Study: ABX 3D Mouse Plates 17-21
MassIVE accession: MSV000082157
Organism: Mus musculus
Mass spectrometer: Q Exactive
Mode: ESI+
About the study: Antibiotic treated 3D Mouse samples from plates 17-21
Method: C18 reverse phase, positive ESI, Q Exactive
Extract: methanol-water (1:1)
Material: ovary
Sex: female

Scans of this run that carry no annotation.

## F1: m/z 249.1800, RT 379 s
mass      abundance
-------------------
53.9887   57
57.0704   289
59.0384   62
61.0589   70
93.0706   101
109.0662  78
137.0596  126
185.0494  131
185.9279  329
193.1223  999
203.0585  293
203.8808  107
203.9386  402
208.9444  346
226.8966  116
226.9542  561
227.0973  79

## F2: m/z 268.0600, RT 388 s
mass      abundance
-------------------
221.9054  42
227.0375  159
243.0315  145
245.0469  999

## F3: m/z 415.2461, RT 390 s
mass      abundance
-------------------
86.9784   66
120.8393  59
242.3028  70
333.1739  132
351.1856  362
415.2461  999

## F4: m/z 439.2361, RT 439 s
mass      abundance
-------------------
319.1940  999
320.1968  119
337.2049  817
338.2076  102
393.2307  93

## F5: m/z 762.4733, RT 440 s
mass      abundance
-------------------
184.0737  225
333.1506  66
334.1595  215
335.1672  999
336.1722  57
337.2736  77
450.5132  45
559.1356  43
700.4631  43

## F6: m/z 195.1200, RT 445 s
mass      abundance
-------------------
71.9405   70
71.9521   71
72.9373   206
89.0597   151
90.9476   51
112.9667  202
113.9636  999
130.9663  74
130.9773  56
131.0001  58
131.9742  405
135.0438  52
148.9770  141

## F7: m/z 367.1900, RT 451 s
mass      abundance
-------------------
116.9718  493
116.9845  234
131.0004  217
145.0153  197
158.9952  346
170.9945  125
173.0109  538
174.9901  620
177.0054  458
181.0515  95
185.0107  118
187.0269  95
189.0057  656
203.0214  239
213.0422  70
285.1371  291
303.1457  999
321.1574  462

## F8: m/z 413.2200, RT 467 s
mass      abundance
-------------------
131.0004  395
153.0212  169
157.0161  303
166.9851  361
171.0315  186
181.0521  343
185.0104  201
189.0060  274
195.0677  296
203.0212  180
205.0004  323
231.0162  512
241.0365  205
245.0316  999
259.0476  775
273.0625  274
338.1850  203
413.2199  922

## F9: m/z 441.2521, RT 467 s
mass      abundance
-------------------
321.2098  661
322.2155  45
339.2209  999
340.2249  53
395.2493  132

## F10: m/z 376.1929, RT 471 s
mass      abundance
-------------------
331.1357  62
333.1510  182
334.1661  101
335.1666  999
336.1695  114

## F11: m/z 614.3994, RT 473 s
mass      abundance
-------------------
55.9349   275
72.9374   187
90.9478   193
200.1163  44
212.2331  46
237.0580  69
275.0725  187
277.0890  168
278.0958  73
295.0999  71
332.1428  158
334.1593  999
335.1633  79
397.9060  53
423.1139  43
429.3902  43
486.7991  47
582.2056  53

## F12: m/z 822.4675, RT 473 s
mass      abundance
-------------------
73.9732   45
79.9808   41
86.0970   56
88.9974   234
184.0738  433
327.2265  999
458.8259  55
596.3098  60

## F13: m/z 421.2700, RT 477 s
mass      abundance
-------------------
57.0706   86
61.9042   72
98.9846   311
155.0103  868
171.1387  357
183.0415  999
228.8628  78
348.1457  74
372.8019  88

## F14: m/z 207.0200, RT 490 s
mass      abundance
-------------------
115.9640  999
116.9718  42
133.9745  268
165.9909  71
184.0014  102

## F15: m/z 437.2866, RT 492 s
mass      abundance
-------------------
116.9724  233
158.9956  268
173.0108  350
174.9904  385
175.0048  116
176.9856  223
177.0062  287
189.0060  360
191.0015  259
313.1674  379
331.1783  999
332.1805  531
333.1724  554
349.1878  587
350.1914  234
351.1862  299
354.1948  167
437.2865  596

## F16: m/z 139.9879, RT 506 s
mass      abundance
-------------------
57.9352   186
74.0966   45
98.9612   85
116.9718  999
139.9878  41

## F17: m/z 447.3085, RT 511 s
mass      abundance
-------------------
68.3642   51
136.7434  61
184.0726  246
230.9966  53
447.3067  999

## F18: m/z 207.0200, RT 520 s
mass      abundance
-------------------
115.9642  999
116.9726  52
133.9747  255
156.9908  44
165.9911  72
184.0015  107

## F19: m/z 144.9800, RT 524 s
mass      abundance
-------------------
62.9295   201
103.9556  117
121.9662  999
144.9822  43

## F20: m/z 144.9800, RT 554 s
mass      abundance
-------------------
62.9295   197
103.9556  115
121.9662  999
144.9822  44

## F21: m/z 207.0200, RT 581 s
mass      abundance
-------------------
115.9641  999
133.9747  256
165.9917  60
184.0018  105

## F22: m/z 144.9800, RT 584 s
mass      abundance
-------------------
62.9294   198
103.9555  125
121.9661  999

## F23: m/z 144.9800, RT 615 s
mass      abundance
-------------------
62.9294   170
103.9555  118
121.9661  999
144.9821  41

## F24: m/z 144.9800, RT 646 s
mass      abundance
-------------------
62.9294   224
103.9555  128
121.9661  999

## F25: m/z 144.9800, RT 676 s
mass      abundance
-------------------
62.9295   195
103.9556  109
121.9662  999
144.9822  50

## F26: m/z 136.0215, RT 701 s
mass      abundance
-------------------
58.0339   15
136.0216  999
